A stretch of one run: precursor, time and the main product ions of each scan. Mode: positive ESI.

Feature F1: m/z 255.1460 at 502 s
79.0553	0.189;
81.0691	0.216;
93.0730	0.216;
95.0940	0.338;
105.0695	0.206;
107.0847	0.363;
109.1063	0.517;
110.1071	0.176;
123.1167	0.270;
135.1184	0.180;
149.1333	0.500;
171.1042	0.253;
172.0766	0.204;
181.0978	0.223;
184.0846	0.236;
186.0978	0.241;
200.1060	0.961;
200.1155	0.288;
210.1303	0.233;
212.1074	0.598;
214.1220	1.000;
214.1310	0.415;
226.1229	0.410;
229.0927	0.313;
238.1559	0.451;
238.1718	0.292;
240.0908	0.172;
241.0942	0.213

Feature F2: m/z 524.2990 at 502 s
89.0592	1.000;
105.0671	0.513;
105.0734	0.329;
119.0967	0.316;
121.0570	0.493;
121.0635	0.563;
121.0702	0.381;
133.0869	0.460;
147.0804	0.401;
160.0747	0.311;
165.0923	0.415;
177.1146	0.504;
209.1237	0.376;
223.1149	0.250;
229.1607	0.303;
251.1445	0.730;
252.2750	0.421;
254.2081	0.375;
269.1572	0.329;
275.1232	0.283;
303.1251	0.309;
359.1875	0.270;
403.2436	0.879;
405.2092	0.243;
449.3157	0.342;
452.2253	0.434;
465.3333	0.290;
509.7003	0.270

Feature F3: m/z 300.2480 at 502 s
58.0629	0.054;
58.0680	0.191;
68.9977	0.077;
71.0848	0.100;
93.0667	0.056;
104.0718	1.000;
108.0810	0.065;
109.1019	0.054;
128.0613	0.056;
135.0421	0.051;
159.1189	0.086;
162.0910	0.051;
173.1348	0.065;
174.1302	0.093;
189.1247	0.061;
189.1542	0.058;
211.0666	0.051;
214.1525	0.091;
222.0156	0.063;
229.1836	0.100;
240.1738	0.091;
243.1954	0.095;
244.2109	0.054;
260.1949	0.088;
272.2372	0.058;
273.1068	0.054;
282.2562	0.054;
300.2453	0.067

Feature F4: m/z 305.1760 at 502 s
77.0430	0.069;
113.0331	0.722;
113.0402	0.372;
114.0182	0.076;
141.0034	0.075;
141.0223	0.226;
141.0311	0.679;
148.0463	0.099;
148.1065	0.075;
149.0955	0.076;
162.0877	0.071;
178.0909	0.149;
180.1047	0.075;
192.0961	0.062;
195.1141	0.182;
217.0786	0.054;
223.1051	1.000;
223.1188	0.160;
224.1158	0.075;
231.0959	0.130;
242.0838	0.090;
243.0916	0.765;
244.0981	0.340;
245.1045	0.078;
245.1293	0.059;
246.0834	0.064;
273.1105	0.082;
273.1751	0.099

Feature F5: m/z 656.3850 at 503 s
87.0456	0.096;
89.0573	0.286;
89.0654	0.101;
105.0700	0.732;
121.0744	0.110;
129.0727	0.158;
131.0689	0.164;
133.0869	1.000;
135.1266	0.099;
177.1114	0.287;
178.1140	0.072;
191.1062	0.099;
209.1220	0.176;
221.1427	0.099;
225.1286	0.299;
251.1448	0.150;
265.1689	0.160;
269.1546	0.977;
270.1624	0.229;
279.1576	0.130;
313.1842	0.195;
315.1783	0.104;
320.1893	0.120;
453.1996	0.075;
502.1539	0.086;
535.3156	0.107;
639.3765	0.262;
656.3882	0.215

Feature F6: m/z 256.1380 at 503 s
79.0588	0.044;
83.0868	0.041;
143.0736	0.034;
158.0958	0.034;
171.1011	0.039;
172.1103	0.045;
175.0908	0.041;
182.0994	0.044;
184.1083	0.050;
186.0964	0.062;
200.1067	0.891;
201.1122	0.112;
208.1177	0.057;
212.1074	0.191;
213.1068	0.039;
213.1173	0.079;
214.1233	1.000;
215.1233	0.064;
215.1393	0.060;
223.1380	0.044;
226.1251	0.526;
227.0771	0.059;
227.1214	0.069;
238.1572	0.087;
241.0865	0.068;
241.0960	0.122;
241.1401	0.060;
242.0983	0.061

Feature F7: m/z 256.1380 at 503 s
109.1017	0.056;
149.1447	0.043;
157.0896	0.041;
158.0951	0.036;
171.1090	0.035;
181.0939	0.054;
184.1102	0.042;
186.0927	0.115;
196.1115	0.037;
198.0940	0.040;
200.1073	0.608;
201.0973	0.036;
201.1145	0.078;
208.1098	0.039;
208.1174	0.050;
212.1101	0.099;
213.1182	0.079;
214.1224	1.000;
214.1345	0.184;
214.1609	0.043;
215.1262	0.115;
215.1397	0.044;
223.1368	0.140;
226.1216	0.512;
227.1290	0.119;
227.1668	0.078;
228.1777	0.037;
238.1608	0.060

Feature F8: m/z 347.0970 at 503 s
93.0680	0.375;
109.1094	0.563;
117.0740	0.406;
121.0895	0.375;
121.1048	0.359;
129.0712	0.344;
135.0495	0.359;
139.9980	0.391;
153.0619	0.406;
166.0509	0.375;
172.0767	0.375;
175.1110	0.719;
188.9447	0.344;
191.0634	0.422;
197.1407	0.547;
207.0616	0.328;
209.0754	0.391;
218.1575	0.453;
226.0657	0.328;
229.1441	0.453;
233.1819	0.359;
287.1663	0.406;
289.1401	0.328;
291.1408	1.000;
303.2071	0.437;
303.2236	0.328;
329.1530	0.328;
329.3208	0.891

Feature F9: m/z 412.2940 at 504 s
72.0816	0.246;
72.0879	0.042;
91.0552	0.217;
103.0396	0.048;
137.1409	0.039;
149.0222	0.158;
149.0279	0.052;
161.1030	0.066;
175.1152	0.046;
189.0558	0.134;
189.0666	0.084;
208.1390	0.081;
233.1469	0.046;
233.1586	0.095;
261.1465	0.051;
261.1555	0.085;
297.0318	0.102;
297.0477	0.068;
297.0569	0.050;
300.1917	0.144;
317.1925	0.074;
318.1984	0.042;
320.2592	1.000;
321.2625	0.091;
355.0756	0.054;
355.1026	0.048;
369.1506	0.039;
395.1821	0.046

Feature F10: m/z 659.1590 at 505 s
207.0666	0.166;
229.0471	1.000;
230.0560	0.049;
265.1070	0.647;
266.1127	0.089;
471.1643	0.171;
472.1645	0.059

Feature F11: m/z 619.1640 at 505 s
121.0251	0.029;
121.0310	0.030;
149.0235	1.000;
150.0278	0.036;
189.0559	0.142;
207.0657	0.836;
208.0675	0.083;
247.0949	0.122;
247.1073	0.035;
297.0357	0.036;
325.1043	0.021;
337.0705	0.026;
339.0831	0.061;
339.0989	0.035;
340.0900	0.024;
355.0724	0.068;
355.0849	0.113;
395.1049	0.020;
395.1135	0.043;
413.1283	0.026;
429.1663	0.029;
453.1518	0.069;
561.1336	0.199;
561.1594	0.042;
562.1336	0.041;
589.2466	0.025;
601.1874	0.031;
610.7478	0.023

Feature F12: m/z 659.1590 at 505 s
149.0255	0.070;
207.0682	0.236;
229.0485	1.000;
230.0549	0.097;
265.1091	0.546;
266.1142	0.061;
471.1697	0.260;
472.1714	0.063

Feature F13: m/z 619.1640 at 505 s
149.0228	0.833;
150.0265	0.043;
154.1039	0.024;
160.0764	0.028;
171.0448	0.035;
189.0547	0.134;
207.0674	1.000;
208.0700	0.092;
213.1374	0.022;
247.1344	0.023;
258.1790	0.021;
262.1425	0.025;
294.0848	0.022;
297.0423	0.040;
304.0702	0.023;
315.0791	0.022;
337.0743	0.030;
339.0822	0.050;
340.0841	0.024;
355.0818	0.191;
395.1125	0.058;
413.1273	0.039;
453.1650	0.033;
460.1929	0.025;
470.1752	0.022;
561.1301	0.102;
561.1517	0.054;
562.1428	0.042

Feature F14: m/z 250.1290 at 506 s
105.0787	0.023;
206.0964	0.040;
208.1157	0.026;
220.1096	0.081;
220.1194	0.021;
221.1213	1.000;
222.1266	0.224;
222.1401	0.043;
234.1292	0.025;
235.1354	0.308;
235.1523	0.045;
248.1502	0.045

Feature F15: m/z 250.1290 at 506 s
206.0943	0.029;
208.1102	0.038;
220.1127	0.073;
221.1212	1.000;
222.1254	0.123;
222.1360	0.043;
234.1318	0.040;
235.1373	0.281;
235.1539	0.039;
236.1474	0.042

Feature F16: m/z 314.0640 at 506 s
158.0970	0.045;
160.1133	0.060;
203.0506	0.039;
232.1559	0.048;
233.1098	0.039;
242.1864	0.050;
256.0988	0.045;
257.1181	0.056;
259.0859	0.061;
259.0983	0.091;
271.2385	0.066;
272.0919	0.073;
272.1020	0.049;
272.1207	0.050;
272.2412	0.050;
273.1023	0.124;
274.1172	0.125;
287.1170	0.050;
298.0992	0.164;
299.1069	1.000;
300.1071	0.060

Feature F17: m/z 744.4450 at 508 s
87.0516	0.116;
89.0568	0.128;
89.0640	0.174;
105.0703	0.271;
105.0774	0.321;
131.0724	0.118;
133.0851	1.000;
175.1097	0.172;
177.1096	0.241;
177.1183	0.168;
211.1349	0.154;
221.1350	0.142;
225.1303	0.195;
251.1465	0.206;
269.1504	0.367;
269.1628	0.178;
279.1570	0.149;
295.1687	0.130;
313.1264	0.179;
313.1765	0.225;
314.1877	0.128;
315.1941	0.116;
353.2178	0.167;
428.2130	0.142;
440.2474	0.202;
441.2733	0.165;
727.4293	0.705;
728.4427	0.167

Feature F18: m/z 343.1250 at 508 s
77.0444	0.043;
105.0320	0.156;
105.0403	0.037;
121.1016	0.059;
132.0915	0.029;
134.9492	0.049;
135.0824	0.201;
135.0914	0.040;
145.0630	0.052;
145.0688	0.044;
150.0995	0.030;
173.0584	1.000;
173.0726	0.133;
174.0653	0.103;
175.0865	0.029;
191.1380	0.035;
195.1019	0.044;
209.1230	0.040;
224.0824	0.029;
229.1907	0.031;
233.2314	0.035;
255.1489	0.081;
265.1332	0.059;
302.0934	0.042;
302.1841	0.038;
303.1517	0.050;
303.1715	0.083;
315.1250	0.031

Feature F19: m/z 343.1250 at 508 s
105.0325	0.287;
105.0379	0.585;
135.0796	0.064;
135.0947	0.066;
145.0706	0.080;
149.1024	0.115;
149.1232	0.057;
158.1118	0.061;
159.1163	0.064;
173.0533	0.275;
173.0633	1.000;
182.0914	0.078;
183.1105	0.068;
191.1420	0.068;
201.1239	0.073;
203.1082	0.162;
204.1077	0.085;
204.1181	0.132;
209.1368	0.094;
210.1079	0.057;
213.1289	0.078;
257.1145	0.097;
281.1826	0.101;
303.1575	0.148;
303.3367	0.082;
312.1190	0.101;
316.2381	0.066;
343.1248	0.291

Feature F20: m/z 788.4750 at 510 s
87.0420	0.039;
87.0472	0.094;
89.0586	0.104;
89.0653	0.096;
105.0674	0.086;
105.0738	0.068;
131.0675	0.036;
131.0761	0.031;
133.0860	0.334;
175.0989	0.043;
177.1129	0.238;
209.1197	0.038;
211.1396	0.031;
219.1231	0.036;
221.1381	0.075;
225.1290	0.126;
265.1694	0.042;
269.1544	0.205;
313.1855	0.127;
314.1967	0.038;
618.2896	0.054;
667.3809	0.031;
667.4005	0.058;
710.7814	0.046;
771.4569	0.338;
772.4589	0.269;
772.4930	0.046;
788.4846	1.000

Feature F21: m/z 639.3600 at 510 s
89.0541	0.045;
89.0652	0.084;
105.0709	0.096;
105.0785	0.081;
121.0580	0.052;
121.0661	0.286;
131.0880	0.039;
133.0877	0.430;
147.0802	0.064;
160.0757	0.052;
165.1013	0.050;
177.1099	0.084;
177.1177	0.064;
193.1264	0.032;
210.1234	0.034;
225.1345	0.102;
251.1451	0.082;
269.1508	0.140;
269.1654	0.053;
270.1616	0.032;
299.1853	0.034;
311.1273	0.946;
311.1469	0.159;
506.3011	0.032;
567.0510	0.037;
586.3687	0.035;
599.2665	1.000;
639.3632	0.091

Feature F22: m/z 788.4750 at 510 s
89.0591	0.172;
105.0716	0.253;
131.0686	0.066;
133.0804	0.117;
133.0886	0.638;
175.1016	0.115;
177.1136	0.590;
189.0900	0.074;
219.1171	0.061;
221.1382	0.060;
238.1432	0.063;
255.1657	0.072;
269.1544	0.440;
270.1587	0.060;
280.1671	0.074;
313.1728	0.089;
355.1964	0.066;
413.1345	0.081;
446.2574	0.066;
466.1912	0.066;
485.3253	0.083;
667.3881	0.086;
667.6950	0.091;
749.5695	0.115;
771.4422	0.578;
771.4862	0.073;
772.4648	0.233;
788.4821	1.000

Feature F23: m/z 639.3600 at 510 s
89.0594	0.055;
89.0657	0.048;
105.0715	0.115;
121.0690	0.246;
131.0718	0.025;
133.0868	0.136;
147.0809	0.028;
160.0798	0.075;
185.1039	0.034;
193.1284	0.024;
207.1087	0.023;
209.1222	0.030;
238.2212	0.025;
261.9333	0.027;
269.1532	0.102;
299.2015	0.035;
311.1270	0.588;
327.1066	0.025;
351.2152	0.074;
379.1795	0.034;
533.1285	0.023;
557.3056	0.028;
579.1298	0.028;
599.2633	1.000;
600.2751	0.078;
608.3478	0.023;
609.4196	0.025;
639.3665	0.108

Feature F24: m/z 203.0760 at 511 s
91.0562	0.427;
103.0575	0.149;
105.0703	0.770;
107.0913	0.132;
115.0524	0.343;
115.0611	0.283;
116.0606	0.224;
117.0711	0.256;
119.0859	1.000;
121.1023	0.283;
127.0519	0.203;
128.0580	0.297;
129.0703	0.550;
130.0746	0.142;
141.0668	0.189;
141.0728	0.332;
142.0760	0.599;
142.0845	0.280;
144.0985	0.137;
145.0639	0.609;
147.0778	0.167;
149.0254	0.237;
157.1033	0.363;
160.0826	0.138;
160.0921	0.158;
160.0998	0.149;
162.0470	0.159;
175.1152	0.180

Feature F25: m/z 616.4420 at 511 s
59.0472	0.061;
59.0525	0.058;
115.0755	0.096;
117.0906	1.000;
167.0739	0.042;
173.1174	0.043;
175.1323	0.625;
176.1382	0.065;
184.0817	0.050;
199.0300	0.041;
226.0984	0.055;
231.1591	0.036;
233.1763	0.123;
263.1303	0.042;
291.2167	0.070;
327.1044	0.111;
329.0957	0.063;
367.1106	0.049;
393.2699	0.131;
408.3229	0.043;
409.1711	0.046;
414.2019	0.124;
439.2400	0.039;
554.2190	0.040;
571.5650	0.036;
575.3323	0.036;
598.3826	0.089;
599.4436	0.120

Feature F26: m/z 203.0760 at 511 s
79.0520	0.142;
91.0552	0.427;
93.0709	0.095;
105.0659	0.340;
105.0724	0.209;
106.0763	0.126;
107.0853	0.107;
107.0920	0.127;
115.0552	0.236;
115.0603	0.097;
117.0678	0.207;
119.0481	0.114;
119.0870	0.833;
127.0555	0.239;
129.0714	0.576;
131.0822	0.164;
133.0657	0.166;
141.0652	0.270;
141.0730	0.313;
142.0793	1.000;
143.0842	0.328;
143.0929	0.101;
145.0644	0.660;
157.1019	0.117;
160.0852	0.490;
161.0876	0.101;
171.8162	0.138;
175.0490	0.176

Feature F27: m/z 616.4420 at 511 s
59.0505	0.226;
101.0965	0.134;
116.0806	0.071;
117.0898	1.000;
117.0975	0.814;
160.0796	0.080;
175.1354	0.957;
177.1599	0.081;
217.1183	0.115;
233.1746	0.508;
233.1900	0.107;
309.1751	0.124;
327.0957	0.108;
327.9795	0.122;
329.1065	0.156;
351.1865	0.069;
393.2720	0.095;
401.2217	0.069;
410.1628	0.074;
441.1927	0.134;
478.1754	0.069;
513.6132	0.067;
529.2137	0.097;
535.2962	0.092;
565.3088	0.104;
587.3781	0.076;
599.1808	0.103;
599.4449	0.210

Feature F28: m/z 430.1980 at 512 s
117.0925	0.370;
138.1371	0.444;
138.9259	0.334;
149.0280	0.432;
167.0873	0.408;
170.0646	0.519;
179.0391	0.346;
180.9807	0.667;
235.1045	0.420;
252.0594	0.383;
257.1166	0.358;
258.0985	1.000;
268.1974	0.370;
293.1485	0.358;
307.1118	0.926;
330.1863	0.370;
331.1888	0.529;
334.1508	0.346;
370.0584	0.556;
386.1964	0.506;
389.1910	0.334;
389.2172	0.819;
390.2636	0.346;
394.2122	0.334;
412.2431	0.334;
413.3339	0.926;
416.1454	0.544;
417.2689	0.519

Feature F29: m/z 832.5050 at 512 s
89.0644	0.041;
105.0732	0.045;
131.0702	0.049;
133.0835	0.126;
133.0904	0.104;
177.1138	0.223;
177.1255	0.036;
191.1111	0.033;
219.1248	0.031;
225.1356	0.046;
251.1488	0.093;
251.1623	0.030;
265.1650	0.054;
269.1523	0.084;
269.1629	0.077;
309.1938	0.040;
313.1765	0.035;
314.1836	0.035;
353.2102	0.040;
538.2349	0.031;
595.3457	0.030;
703.5364	0.038;
743.4656	0.040;
797.4522	0.033;
815.4832	0.339;
816.4650	0.036;
816.4979	0.039;
832.5056	1.000

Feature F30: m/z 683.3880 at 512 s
87.0445	0.166;
89.0620	0.663;
103.0581	0.106;
105.0717	0.498;
121.0612	0.288;
121.0683	0.550;
131.0709	0.260;
133.0817	0.250;
133.0888	1.000;
134.0860	0.092;
147.0868	0.331;
149.0974	0.094;
160.0750	0.090;
163.1047	0.156;
165.0930	0.100;
175.0929	0.094;
175.1026	0.092;
177.1048	0.088;
177.1196	0.081;
209.1212	0.170;
223.1139	0.082;
225.1300	0.202;
251.1510	0.126;
269.1529	0.379;
337.2481	0.086;
395.1760	0.094;
414.1715	0.192;
683.3852	0.209

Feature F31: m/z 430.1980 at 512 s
89.0705	0.314;
121.0617	0.285;
135.1241	0.418;
138.9216	0.631;
142.9369	0.285;
168.1441	0.323;
185.1296	0.371;
192.0106	0.314;
199.0330	0.428;
213.0902	0.618;
237.1178	0.295;
256.1597	0.257;
257.1606	0.589;
297.1440	0.257;
304.2792	0.428;
306.1048	0.361;
307.0951	0.821;
307.1147	1.000;
341.1137	0.295;
356.2324	0.361;
374.1956	0.257;
389.2331	0.323;
389.2683	0.409;
390.2041	0.333;
390.2412	0.352;
415.1677	0.285;
416.1237	0.257;
430.1931	0.628

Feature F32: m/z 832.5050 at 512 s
105.0709	0.216;
131.0715	0.302;
133.0799	0.111;
133.0858	0.183;
133.0938	0.226;
175.0952	0.191;
177.1132	0.163;
178.1211	0.108;
209.1210	0.127;
221.1405	0.170;
265.1601	0.099;
265.1717	0.104;
269.1586	0.242;
309.1872	0.193;
313.1877	0.122;
354.2215	0.101;
397.2622	0.256;
401.2401	0.092;
447.5328	0.117;
497.1651	0.104;
534.2434	0.104;
591.6511	0.200;
781.4207	0.134;
803.3390	0.191;
815.4756	0.433;
815.5016	0.191;
816.4802	0.265;
832.5125	1.000

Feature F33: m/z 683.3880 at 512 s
89.0584	0.130;
89.0643	0.225;
90.0674	0.087;
105.0685	0.451;
121.0627	0.333;
121.0731	0.194;
122.0676	0.115;
131.0733	0.112;
131.0875	0.236;
133.0863	1.000;
147.0820	0.161;
147.0919	0.111;
157.1115	0.161;
177.1096	0.172;
177.1187	0.199;
223.1183	0.091;
225.1319	0.081;
262.1228	0.093;
269.1525	0.130;
299.1807	0.087;
311.1308	0.211;
395.2438	0.083;
424.1981	0.114;
441.1374	0.089;
562.2814	0.153;
637.4041	0.126;
647.3615	0.151;
683.3843	0.209

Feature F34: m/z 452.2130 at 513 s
109.1024	0.199;
145.0526	0.117;
147.0514	0.114;
149.0737	0.228;
161.1323	0.133;
172.0651	0.143;
187.0109	0.133;
209.1190	0.586;
210.1797	0.098;
223.0925	0.094;
231.0985	0.159;
233.0857	0.179;
238.1616	0.137;
252.1194	0.107;
265.1846	0.117;
268.1480	0.120;
279.1542	0.169;
303.1181	0.117;
311.2544	0.098;
337.1591	0.225;
339.1891	0.156;
371.2535	0.208;
379.2340	0.124;
383.1714	0.476;
407.2415	1.000;
408.2517	0.101;
409.2534	0.173;
435.4032	0.107

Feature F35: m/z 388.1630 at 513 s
117.0568	0.056;
119.0843	0.020;
133.0507	0.026;
135.1262	0.032;
147.0785	0.231;
147.0886	0.036;
148.0752	0.287;
171.0818	0.021;
199.1154	0.021;
223.1127	0.096;
241.1231	1.000;
242.1265	0.069;
242.1425	0.047;
251.1260	0.038;
269.2427	0.039;
269.2529	0.032;
305.8846	0.022;
307.1643	0.024;
315.1928	0.021;
316.1678	0.041

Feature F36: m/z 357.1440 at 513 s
81.0695	0.021;
117.0586	1.000;
118.0685	0.067;
130.0702	0.054;
135.1195	0.027;
147.0815	0.115;
179.0819	0.035;
179.0905	0.027;
197.0897	0.045;
197.1010	0.076;
210.0705	0.114;
223.0915	0.021;
225.0923	0.679;
226.0986	0.091;
241.1242	0.298;
327.1302	0.022;
339.1959	0.027;
342.1528	0.231;
343.1539	0.042;
357.1415	0.041

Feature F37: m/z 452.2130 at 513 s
97.1017	0.127;
133.0839	0.142;
173.0831	0.206;
174.0611	0.106;
209.1198	1.000;
239.1528	0.130;
243.1216	0.100;
247.0978	0.124;
252.0575	0.085;
255.0798	0.085;
322.1651	0.088;
327.2417	0.103;
337.1618	0.184;
339.1809	0.100;
364.9272	0.091;
370.9969	0.118;
371.1467	0.149;
379.2462	0.115;
380.1880	0.118;
383.1770	0.309;
390.1268	0.088;
393.1289	0.118;
404.1403	0.170;
407.2306	0.360;
407.2540	0.780;
409.2542	0.238;
411.2062	0.118;
435.3497	0.142

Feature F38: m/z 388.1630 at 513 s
145.0634	0.032;
147.0810	0.245;
147.0925	0.037;
148.0740	0.154;
148.0866	0.113;
151.1508	0.038;
170.1074	0.034;
204.1084	0.035;
208.0937	0.032;
213.1360	0.039;
223.1223	0.036;
227.1124	0.072;
241.1223	1.000;
242.1190	0.041;
242.1319	0.033;
251.1238	0.036;
255.2375	0.056;
261.0531	0.040;
268.1417	0.053;
331.1859	0.063;
342.1481	0.034;
347.1652	0.032;
347.2338	0.041;
348.2238	0.043;
356.1696	0.050;
356.1826	0.044;
357.1819	0.058;
357.1967	0.041

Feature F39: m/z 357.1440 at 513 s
92.0634	0.048;
117.0590	1.000;
118.0618	0.045;
135.0872	0.072;
135.1180	0.038;
147.0864	0.067;
179.0860	0.059;
179.0928	0.077;
182.0697	0.062;
185.1028	0.040;
197.0988	0.054;
198.0961	0.044;
213.1226	0.036;
222.0930	0.039;
225.0881	0.559;
225.1017	0.259;
226.0933	0.042;
232.1056	0.035;
238.1413	0.080;
238.1558	0.042;
241.1244	0.223;
242.1277	0.032;
280.2159	0.034;
317.2086	0.039;
317.2260	0.054;
340.2323	0.055;
342.1414	0.078;
342.1517	0.233

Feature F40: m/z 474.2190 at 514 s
130.0695	0.037;
160.0710	0.039;
191.0807	0.031;
235.1406	0.080;
239.1864	0.046;
265.1402	0.064;
292.1139	0.060;
298.1223	0.038;
305.1392	0.061;
305.1508	0.043;
327.1567	0.034;
330.1375	0.057;
332.0087	0.035;
342.1255	0.597;
346.1414	0.032;
351.1248	0.035;
388.1389	0.058;
414.2594	0.035;
415.1373	0.080;
416.1379	1.000;
416.1575	0.427;
417.1470	0.454;
429.1567	0.037;
430.1449	0.042;
430.1609	0.161;
430.1821	0.080;
431.2230	0.040;
458.1800	0.045

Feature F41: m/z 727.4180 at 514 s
87.0437	0.108;
89.0551	0.191;
89.0620	0.477;
105.0693	0.378;
121.0669	0.327;
121.0716	0.137;
133.0873	1.000;
134.0976	0.101;
145.0751	0.114;
149.1074	0.116;
175.0972	0.088;
177.1152	0.490;
177.1276	0.104;
223.1185	0.126;
223.1555	0.080;
225.1296	0.240;
255.1698	0.092;
269.1596	0.228;
297.1763	0.090;
343.1093	0.203;
345.0839	0.244;
345.0970	0.078;
346.1000	0.113;
509.3055	0.135;
515.1531	0.078;
687.5225	0.207;
687.5403	0.082;
727.4074	0.335

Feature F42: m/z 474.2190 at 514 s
81.0768	0.088;
219.1127	0.058;
229.8377	0.120;
269.1077	0.056;
273.1131	0.062;
294.1151	0.075;
295.1237	0.073;
305.9571	0.058;
311.7680	0.052;
342.1224	0.335;
342.1408	0.113;
388.1474	0.152;
392.2558	0.081;
412.1407	0.112;
416.1357	1.000;
416.1510	0.444;
417.1508	0.562;
423.4795	0.086;
430.1590	0.571;
430.1822	0.059;
431.2685	0.071;
433.1751	0.067;
443.1470	0.075;
457.2605	0.069;
457.3076	0.075;
458.1620	0.081;
459.1306	0.052;
459.2649	0.069

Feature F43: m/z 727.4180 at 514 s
89.0572	0.250;
89.0711	0.081;
121.0646	0.646;
133.0865	1.000;
134.0880	0.089;
160.0790	0.107;
165.0906	0.180;
177.1129	0.370;
191.1057	0.097;
209.1225	0.122;
223.1157	0.089;
225.1294	0.154;
265.1701	0.097;
266.9923	0.093;
269.1561	0.453;
270.1641	0.108;
314.1963	0.091;
343.0981	0.093;
343.1132	0.173;
345.0891	0.130;
346.1329	0.180;
653.4124	0.180;
660.7997	0.081;
678.2592	0.267;
687.5428	0.111;
699.2672	0.105;
707.7446	0.091;
727.4216	0.381

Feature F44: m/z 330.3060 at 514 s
70.0649	0.084;
88.0769	0.297;
102.0902	0.077;
106.0873	0.334;
211.1848	0.160;
286.3162	0.094;
312.3274	1.000;
313.3303	0.187

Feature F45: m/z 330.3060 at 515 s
70.0651	0.073;
88.0759	0.286;
102.0919	0.149;
106.0873	0.377;
286.3152	0.097;
312.3274	1.000;
313.3271	0.114;
313.3425	0.058

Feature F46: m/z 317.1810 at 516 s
105.0698	0.206;
107.0913	0.125;
121.1051	0.110;
125.1041	0.130;
135.1191	0.105;
145.1054	0.433;
147.1145	0.184;
149.0953	0.182;
157.1018	0.127;
159.1180	0.400;
160.1284	0.104;
161.0983	0.142;
163.1102	0.143;
164.1163	0.118;
173.1361	0.206;
197.1361	0.368;
215.1402	0.230;
215.1503	0.156;
218.1232	0.235;
227.1831	0.360;
229.1652	0.159;
243.2110	0.105;
243.2223	0.133;
244.2259	0.174;
253.1997	0.342;
271.2075	1.000;
271.2246	0.285;
272.2164	0.122

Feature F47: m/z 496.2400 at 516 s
223.0941	1.000

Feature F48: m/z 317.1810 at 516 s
105.0701	0.172;
107.0882	0.168;
109.1079	0.196;
119.0903	0.186;
145.1022	1.000;
147.1172	0.278;
149.0947	0.165;
159.0823	0.201;
159.1128	0.171;
159.1203	0.351;
163.1096	0.295;
163.1183	0.199;
173.0994	0.157;
173.1383	0.336;
189.1298	0.422;
195.1149	0.151;
197.1292	0.240;
211.1511	0.183;
215.1458	0.572;
229.1664	0.154;
243.2158	0.159;
253.1953	0.739;
256.1844	0.154;
261.1535	0.272;
271.1952	0.402;
271.2068	0.878;
272.2102	0.332;
275.1698	0.222

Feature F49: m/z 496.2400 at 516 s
225.1422	1.000

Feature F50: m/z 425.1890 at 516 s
80.0552	0.023;
105.0678	0.043;
105.0739	0.041;
110.0297	0.114;
110.0363	0.283;
111.0348	0.024;
121.0634	0.026;
123.0423	0.209;
135.1223	0.029;
138.0676	0.241;
210.0886	1.000;
211.0845	0.048;
211.0976	0.114;
221.1687	0.035;
226.0491	0.027;
237.1059	0.039;
237.1157	0.065;
239.1257	0.043;
267.1918	0.030;
279.1254	0.029;
302.1805	0.031;
309.1378	0.027;
325.1629	0.027;
329.1924	0.052;
339.1715	0.027;
343.1331	0.948;
344.1440	0.144;
405.1987	0.027

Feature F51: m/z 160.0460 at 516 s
75.0249	0.020;
89.0395	0.128;
90.0469	0.231;
101.0350	0.033;
101.0428	0.096;
102.0476	0.209;
116.0490	0.038;
117.0579	1.000;
118.0599	0.040;
128.0504	0.223;
129.0590	0.272;
129.0658	0.055;
130.0611	0.046;
144.0465	0.064;
145.0495	0.069;
145.0617	0.036

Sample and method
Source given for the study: cover crops
Preparation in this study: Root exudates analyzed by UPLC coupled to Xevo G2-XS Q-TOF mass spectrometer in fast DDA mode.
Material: root exudate
Project: CoverCrop RootExudates LCMS/MS DDA
Keywords: cover crops
MassIVE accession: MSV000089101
